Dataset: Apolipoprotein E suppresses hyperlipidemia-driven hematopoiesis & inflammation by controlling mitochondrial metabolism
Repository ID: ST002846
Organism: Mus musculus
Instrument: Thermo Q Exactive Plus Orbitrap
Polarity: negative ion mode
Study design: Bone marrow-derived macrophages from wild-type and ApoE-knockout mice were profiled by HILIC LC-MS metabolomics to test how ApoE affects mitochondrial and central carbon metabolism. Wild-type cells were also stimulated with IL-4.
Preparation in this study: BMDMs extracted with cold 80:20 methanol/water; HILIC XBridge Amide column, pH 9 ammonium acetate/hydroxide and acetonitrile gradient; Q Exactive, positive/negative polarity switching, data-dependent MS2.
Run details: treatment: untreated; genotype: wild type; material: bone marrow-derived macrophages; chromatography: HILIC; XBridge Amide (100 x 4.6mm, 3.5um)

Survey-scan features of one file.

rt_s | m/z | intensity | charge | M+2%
184 | 248.974 | 1.7e5 | - | -
184 | 357.208 | 1.7e5 | - | -
184 | 344.014 | 1.6e5 | - | -
184 | 404.151 | 1.6e5 | - | -
184 | 463.308 | 1.5e5 | - | -
184 | 359.166 | 1.4e5 | - | -
184 | 447.065 | 1.4e5 | - | -
184 | 346.011 | 1.2e5 | - | -
184 | 383.209 | 1.2e5 | - | -
184 | 492.181 | 9.9e4 | - | -
184 | 197.021 | 8.6e4 | - | -
184 | 180.038 | 6.2e4 | - | -
186 | 415.308 | 6.5e5 | 1 | -
186 | 785.480 | 3.6e5 | 1 | 31
186 | 242.035 | 2.9e5 | - | -
186 | 437.292 | 2.9e5 | - | -
186 | 416.023 | 2.3e5 | - | -
186 | 311.187 | 2.2e5 | - | -
186 | 417.252 | 2.1e5 | - | -
186 | 309.102 | 2.0e5 | - | -
186 | 367.359 | 1.9e5 | - | -
186 | 417.230 | 1.8e5 | - | -
186 | 413.292 | 1.5e5 | - | -
186 | 420.250 | 1.4e5 | - | -
186 | 391.263 | 1.3e5 | - | -
186 | 209.049 | 1.2e5 | - | -
186 | 365.247 | 1.2e5 | - | -
186 | 310.061 | 1.2e5 | - | -
186 | 333.208 | 1.1e5 | - | -
186 | 299.027 | 1.1e5 | - | -
186 | 348.026 | 1.1e5 | - | -
186 | 235.171 | 1.1e5 | - | -
186 | 273.098 | 1.0e5 | - | -
186 | 355.177 | 9.5e4 | - | -
186 | 256.083 | 8.3e4 | - | -
186 | 409.261 | 7.3e4 | - | -
188 | 291.145 | 1.1e6 | 1 | -
188 | 183.005 | 8.8e5 | - | -
188 | 172.992 | 8.7e5 | - | -
188 | 228.019 | 6.1e5 | - | -
188 | 273.171 | 5.3e5 | - | -
188 | 297.280 | 4.3e5 | - | -
188 | 437.242 | 4.0e5 | 1 | -
188 | 257.176 | 3.6e5 | - | -
188 | 191.108 | 3.4e5 | - | -
188 | 365.344 | 3.3e5 | - | -
188 | 265.112 | 2.7e5 | - | -
188 | 339.328 | 2.2e5 | - | -
188 | 118.993 | 2.0e5 | - | -
188 | 359.296 | 1.8e5 | - | -
188 | 419.245 | 1.5e5 | - | -
188 | 371.245 | 1.4e5 | - | -
188 | 346.030 | 1.2e5 | - | -
188 | 181.160 | 1.2e5 | - | -
188 | 311.118 | 1.1e5 | - | -
188 | 385.261 | 9.8e4 | - | -
189 | 162.983 | 8.6e5 | - | -
189 | 243.160 | 6.4e5 | - | -
189 | 311.296 | 5.9e5 | - | -
189 | 269.176 | 5.8e5 | - | -
189 | 200.012 | 4.8e5 | - | -
189 | 195.070 | 4.7e5 | - | -
189 | 283.080 | 4.2e5 | - | -
189 | 155.027 | 2.3e5 | - | -
189 | 393.229 | 2.2e5 | - | -
189 | 355.265 | 2.1e5 | - | -
189 | 293.107 | 2.0e5 | - | -
189 | 357.281 | 1.6e5 | - | -
189 | 333.281 | 1.5e5 | - | -
189 | 315.058 | 1.4e5 | - | -
189 | 308.172 | 1.4e5 | - | -
189 | 286.130 | 1.3e5 | - | -
189 | 211.062 | 9.9e4 | - | -
189 | 387.313 | 9.6e4 | - | -
191 | 248.020 | 6.4e5 | - | -
191 | 309.280 | 6.4e5 | - | -
191 | 658.520 | 5.8e5 | - | -
191 | 214.003 | 3.9e5 | - | -
191 | 181.054 | 3.2e5 | - | -
191 | 307.265 | 3.2e5 | - | -
191 | 373.046 | 1.9e5 | - | -
191 | 223.134 | 1.9e5 | - | -
191 | 281.143 | 1.8e5 | - | -
191 | 253.076 | 1.8e5 | - | -
191 | 179.072 | 1.6e5 | - | -
191 | 339.291 | 9.4e4 | - | -
193 | 365.268 | 1.1e6 | 1 | -
193 | 381.242 | 1.1e6 | - | -
193 | 255.161 | 1.0e6 | 1 | -
193 | 305.249 | 9.9e5 | - | -
193 | 421.143 | 5.5e5 | - | -
193 | 239.166 | 5.3e5 | - | -
193 | 315.182 | 5.0e5 | - | -
193 | 377.237 | 4.4e5 | - | -
193 | 295.265 | 3.3e5 | - | -
193 | 379.227 | 2.7e5 | - | -
193 | 329.198 | 2.4e5 | - | -
193 | 489.325 | 2.4e5 | - | -
193 | 251.097 | 2.3e5 | - | -
193 | 349.145 | 2.0e5 | - | -
193 | 167.144 | 1.7e5 | - | -
193 | 243.116 | 1.7e5 | - | -
193 | 373.261 | 1.3e5 | - | -
194 | 287.106 | 1.0e6 | - | -
194 | 282.135 | 8.4e5 | - | -
194 | 539.505 | 6.5e5 | - | -
194 | 301.217 | 5.0e5 | - | -
194 | 207.103 | 4.9e5 | - | -
194 | 289.103 | 3.7e5 | - | -
194 | 193.087 | 3.5e5 | - | -
194 | 154.064 | 3.2e5 | - | -
194 | 283.278 | 3.1e5 | - | -
194 | 316.214 | 2.7e5 | - | -
194 | 327.182 | 2.6e5 | - | -
194 | 433.229 | 2.5e5 | - | -
194 | 630.489 | 2.5e5 | - | -
194 | 303.161 | 1.9e5 | - | -
194 | 263.168 | 1.5e5 | - | -
194 | 329.271 | 1.3e5 | - | -
194 | 357.194 | 1.3e5 | - | -
194 | 409.224 | 1.2e5 | - | -
194 | 357.230 | 1.2e5 | - | -
194 | 297.102 | 1.2e5 | - | -
196 | 267.233 | 1.1e6 | 1 | -
196 | 369.981 | 9.3e5 | - | -
196 | 499.292 | 7.0e5 | - | -
196 | 323.150 | 4.9e5 | - | -
196 | 341.271 | 4.9e5 | - | -
196 | 311.151 | 4.9e5 | - | -
196 | 299.202 | 4.6e5 | - | -
196 | 300.128 | 3.8e5 | - | -
196 | 321.133 | 3.5e5 | - | -
196 | 345.229 | 3.4e5 | - | -
196 | 277.218 | 3.3e5 | - | -
196 | 63.810 | 3.3e5 | - | -
196 | 327.255 | 3.3e5 | - | -
196 | 393.269 | 3.2e5 | - | -
196 | 461.295 | 3.1e5 | - | -
196 | 236.097 | 3.1e5 | - | -
196 | 329.161 | 3.0e5 | - | -
196 | 505.136 | 3.0e5 | - | -
196 | 337.107 | 2.8e5 | - | -
196 | 325.276 | 2.5e5 | - | -
196 | 357.150 | 2.4e5 | - | -
196 | 339.122 | 2.4e5 | - | -
196 | 149.995 | 2.3e5 | - | -
196 | 241.535 | 2.3e5 | - | -
196 | 346.178 | 2.1e5 | - | -
196 | 60.288 | 1.8e5 | - | -
196 | 341.198 | 1.5e5 | - | -
196 | 349.204 | 1.4e5 | - | -
196 | 207.139 | 1.3e5 | - | -
196 | 325.203 | 1.3e5 | - | -
196 | 216.015 | 1.3e5 | - | -
196 | 369.302 | 1.3e5 | - | -
196 | 259.083 | 1.0e5 | - | -
196 | 304.052 | 8.7e4 | - | -
196 | 355.286 | 7.5e4 | - | -
197 | 69.010 | 5.8e5 | - | -
197 | 171.103 | 4.1e5 | - | -
197 | 255.658 | 4.1e5 | - | -
197 | 167.039 | 4.0e5 | - | -
197 | 311.260 | 2.8e5 | - | -
197 | 235.065 | 2.6e5 | - | -
197 | 497.275 | 2.6e5 | - | -
197 | 369.157 | 2.2e5 | - | -
197 | 331.213 | 1.9e5 | - | -
197 | 60.018 | 1.7e5 | - | -
197 | 337.206 | 1.7e5 | - | -
197 | 237.081 | 1.7e5 | - | -
197 | 747.522 | 1.7e5 | - | -
197 | 359.245 | 1.2e5 | - | -
197 | 286.138 | 1.0e5 | - | -
199 | 225.062 | 9.5e5 | - | -
199 | 299.223 | 3.9e5 | - | -
199 | 251.202 | 3.3e5 | - | -
199 | 148.906 | 3.2e5 | - | -
199 | 225.114 | 2.9e5 | - | -
199 | 241.039 | 2.8e5 | - | -
199 | 302.144 | 2.7e5 | - | -
199 | 228.052 | 2.4e5 | - | -
199 | 271.083 | 2.2e5 | - | -
199 | 327.145 | 2.1e5 | - | -
199 | 157.901 | 1.3e5 | - | -
199 | 192.884 | 1.3e5 | - | -
199 | 323.223 | 1.1e5 | - | -
199 | 254.969 | 8.8e4 | - | -
199 | 110.899 | 8.6e4 | - | -
201 | 461.183 | 6.0e5 | - | -
201 | 253.145 | 5.8e5 | - | -
201 | 239.202 | 4.9e5 | - | -
201 | 313.239 | 4.8e5 | - | -
201 | 287.223 | 4.0e5 | - | -
201 | 323.190 | 3.8e5 | - | -
201 | 168.031 | 3.7e5 | - | -
201 | 249.186 | 3.0e5 | - | -
201 | 299.027 | 3.0e5 | - | -
201 | 309.206 | 2.6e5 | - | -
201 | 325.179 | 2.1e5 | - | -
201 | 337.128 | 1.8e5 | - | -
201 | 497.162 | 1.1e5 | - | -
201 | 305.176 | 1.1e5 | - | -
201 | 181.018 | 1.1e5 | - | -
201 | 157.006 | 8.5e4 | - | -
203 | 162.903 | 8.1e5 | - | -
203 | 169.087 | 7.0e5 | - | -
203 | 135.045 | 6.7e5 | - | -
203 | 235.138 | 6.2e5 | - | -
203 | 164.900 | 5.7e5 | - | -
203 | 309.174 | 3.5e5 | - | -
203 | 273.207 | 3.0e5 | - | -
203 | 295.190 | 2.8e5 | - | -
203 | 223.065 | 2.2e5 | - | -
203 | 237.186 | 2.1e5 | - | -
203 | 311.163 | 1.8e5 | - | -
203 | 125.097 | 1.7e5 | - | -
203 | 343.229 | 1.3e5 | - | -
203 | 286.211 | 9.0e4 | - | -
203 | 333.221 | 8.8e4 | - | -
204 | 151.040 | 1.1e6 | - | -
204 | 362.173 | 1.1e6 | - | -
204 | 180.879 | 1.0e6 | - | -
204 | 225.186 | 9.2e5 | 1 | -
204 | 291.161 | 4.2e5 | - | -
204 | 313.275 | 1.4e5 | - | -
204 | 150.002 | 1.3e5 | - | -
204 | 136.017 | 1.3e5 | - | -
204 | 232.925 | 1.1e5 | - | -
204 | 286.912 | 1.1e5 | - | -
206 | 267.814 | 1.1e6 | - | -
206 | 246.805 | 1.1e6 | - | -
206 | 244.807 | 9.0e5 | - | -
206 | 155.874 | 8.8e5 | - | -
206 | 269.812 | 8.7e5 | - | -
206 | 283.228 | 7.6e5 | 1 | -
206 | 225.796 | 4.6e5 | - | -
206 | 157.872 | 4.4e5 | - | -
206 | 248.803 | 4.0e5 | - | -
206 | 341.213 | 2.2e5 | - | -
206 | 281.137 | 2.1e5 | - | -
206 | 178.100 | 2.1e5 | - | -
206 | 339.182 | 2.1e5 | - | -
206 | 297.112 | 1.9e5 | - | -
206 | 153.023 | 1.7e5 | - | -
206 | 150.903 | 1.5e5 | - | -
206 | 156.067 | 1.5e5 | - | -
206 | 405.154 | 1.4e5 | - | -
206 | 167.837 | 1.3e5 | - | -
206 | 169.834 | 1.3e5 | - | -
206 | 159.870 | 1.2e5 | - | -
206 | 330.193 | 1.2e5 | - | -
206 | 239.838 | 1.1e5 | - | -
206 | 146.025 | 8.8e4 | - | -
206 | 158.995 | 7.8e4 | - | -
208 | 259.192 | 7.9e5 | - | -
208 | 281.174 | 7.3e5 | - | -
208 | 235.841 | 7.1e5 | - | -
208 | 235.171 | 6.7e5 | - | -
208 | 297.148 | 6.0e5 | - | -
208 | 237.840 | 5.8e5 | - | -
208 | 378.168 | 2.8e5 | - | -
208 | 295.228 | 2.5e5 | - | -
208 | 149.945 | 2.2e5 | - | -
208 | 305.189 | 2.1e5 | - | -
208 | 305.161 | 2.0e5 | - | -
208 | 367.235 | 2.0e5 | - | -
208 | 367.190 | 1.7e5 | - | -
208 | 221.122 | 1.6e5 | - | -
208 | 327.291 | 1.5e5 | - | -
208 | 341.234 | 1.2e5 | - | -
208 | 405.232 | 1.2e5 | - | -
208 | 363.204 | 1.0e5 | - | -
208 | 347.209 | 1.0e5 | - | -
208 | 319.156 | 1.0e5 | - | -
208 | 99.045 | 1.0e5 | - | -
208 | 202.026 | 9.5e4 | - | -
209 | 211.171 | 1.1e6 | 1 | -
209 | 360.715 | 1.0e6 | - | -
209 | 362.715 | 8.7e5 | - | -
209 | 336.743 | 7.6e5 | - | -
209 | 338.742 | 7.1e5 | - | -
209 | 249.150 | 5.9e5 | - | -
209 | 371.060 | 5.2e5 | - | -
209 | 233.155 | 3.8e5 | - | -
209 | 223.171 | 2.4e5 | - | -
209 | 365.201 | 2.3e5 | - | -
209 | 317.213 | 1.9e5 | - | -
209 | 158.010 | 1.8e5 | - | -
209 | 355.250 | 1.3e5 | - | -
209 | 293.213 | 1.1e5 | - | -
211 | 224.804 | 1.1e6 | - | -
211 | 405.673 | 9.9e5 | - | -
211 | 407.671 | 8.2e5 | - | -
211 | 247.810 | 7.8e5 | - | -
211 | 226.802 | 6.7e5 | - | -
211 | 249.033 | 4.8e5 | - | -
211 | 249.808 | 3.9e5 | - | -
211 | 147.947 | 3.6e5 | - | -
211 | 158.046 | 2.0e5 | - | -
211 | 203.869 | 1.3e5 | - | -
211 | 235.974 | 9.5e4 | - | -
211 | 141.023 | 8.7e4 | - | -
211 | 118.041 | 8.2e4 | - | -
213 | 313.737 | 1.1e6 | - | -
213 | 304.771 | 7.0e5 | - | -
213 | 306.769 | 6.2e5 | - | -
213 | 317.733 | 4.4e5 | - | -
213 | 196.011 | 4.3e5 | - | -
213 | 287.106 | 2.2e5 | - | -
213 | 309.192 | 1.9e5 | - | -
213 | 283.132 | 1.6e5 | - | -
213 | 308.767 | 1.5e5 | - | -
213 | 251.060 | 1.5e5 | - | -
213 | 228.799 | 1.5e5 | - | -
213 | 256.156 | 1.3e5 | - | -
213 | 207.139 | 1.1e5 | - | -
213 | 166.015 | 1.0e5 | - | -
214 | 212.835 | 8.1e5 | - | -
214 | 253.124 | 8.0e5 | - | -
214 | 285.244 | 6.4e5 | 1 | -
214 | 267.121 | 3.0e5 | - | -
214 | 391.180 | 2.5e5 | - | -
214 | 571.168 | 2.2e5 | - | -
214 | 427.157 | 2.0e5 | - | -
214 | 283.096 | 1.8e5 | - | -
214 | 241.072 | 1.6e5 | - | -
214 | 209.049 | 1.6e5 | - | -
214 | 193.091 | 1.5e5 | - | -
214 | 339.146 | 1.4e5 | - | -
214 | 343.141 | 1.4e5 | - | -
214 | 205.867 | 1.3e5 | - | -
214 | 453.133 | 8.9e4 | - | -
214 | 137.987 | 7.2e4 | - | -
216 | 214.833 | 8.5e5 | - | -
216 | 216.831 | 3.7e5 | - | -
216 | 852.621 | 3.0e5 | 1 | -
216 | 219.139 | 2.8e5 | - | -
216 | 209.155 | 2.7e5 | - | -
216 | 327.218 | 2.1e5 | - | -
216 | 281.107 | 2.0e5 | - | -
216 | 267.197 | 1.9e5 | - | -
216 | 239.108 | 1.5e5 | - | -
216 | 237.044 | 1.5e5 | - | -
216 | 417.157 | 1.4e5 | - | -
216 | 477.177 | 1.3e5 | - | -
216 | 325.239 | 1.2e5 | - | -
216 | 343.250 | 1.2e5 | - | -
216 | 351.184 | 9.4e4 | - | -
216 | 337.202 | 9.0e4 | - | -
216 | 141.012 | 9.0e4 | - | -
216 | 281.213 | 8.9e4 | - | -
216 | 230.067 | 7.8e4 | - | -
216 | 286.166 | 7.3e4 | - | -
218 | 116.935 | 1.0e6 | - | -
218 | 195.139 | 7.4e5 | - | -
218 | 297.171 | 6.4e5 | - | -
218 | 224.166 | 3.8e5 | - | -
218 | 203.129 | 3.8e5 | - | -
218 | 283.119 | 3.5e5 | - | -
218 | 307.205 | 3.2e5 | - | -
218 | 313.203 | 3.0e5 | - | -
218 | 315.161 | 2.6e5 | - | -
218 | 329.234 | 2.5e5 | - | -
218 | 207.012 | 1.8e5 | - | -
218 | 261.813 | 1.6e5 | - | -
218 | 319.229 | 1.6e5 | - | -
218 | 92.026 | 1.2e5 | - | -
218 | 824.587 | 1.1e5 | - | -
218 | 353.233 | 1.1e5 | - | -
218 | 323.186 | 1.0e5 | - | -
218 | 186.078 | 7.1e4 | - | -
219 | 132.868 | 1.1e6 | - | -
219 | 134.865 | 6.5e5 | - | -
219 | 181.992 | 5.2e5 | - | -
219 | 826.603 | 4.4e5 | 1 | -
219 | 868.615 | 3.6e5 | 1 | -
219 | 866.600 | 3.3e5 | 1 | -
219 | 250.076 | 3.2e5 | - | -
219 | 136.863 | 3.2e5 | - | -
219 | 193.064 | 1.7e5 | - | -
219 | 259.814 | 1.7e5 | - | -
219 | 295.134 | 1.6e5 | - | -
219 | 353.200 | 1.5e5 | - | -
219 | 177.069 | 1.1e5 | - | -
219 | 379.216 | 1.0e5 | - | -
219 | 85.005 | 8.2e4 | - | -
221 | 840.585 | 6.1e5 | 1 | 27
221 | 205.124 | 2.3e5 | - | -
221 | 185.028 | 1.9e5 | - | -
223 | 329.153 | 7.3e5 | - | -
223 | 748.536 | 6.7e5 | 1 | -
223 | 87.046 | 6.5e5 | - | -
223 | 345.148 | 5.5e5 | - | -
223 | 115.004 | 4.9e5 | - | -
223 | 263.133 | 4.2e5 | - | -
223 | 249.113 | 4.1e5 | - | -
223 | 750.551 | 3.3e5 | - | -
223 | 746.518 | 3.2e5 | - | -
223 | 221.155 | 3.1e5 | - | -
223 | 236.106 | 2.9e5 | - | -
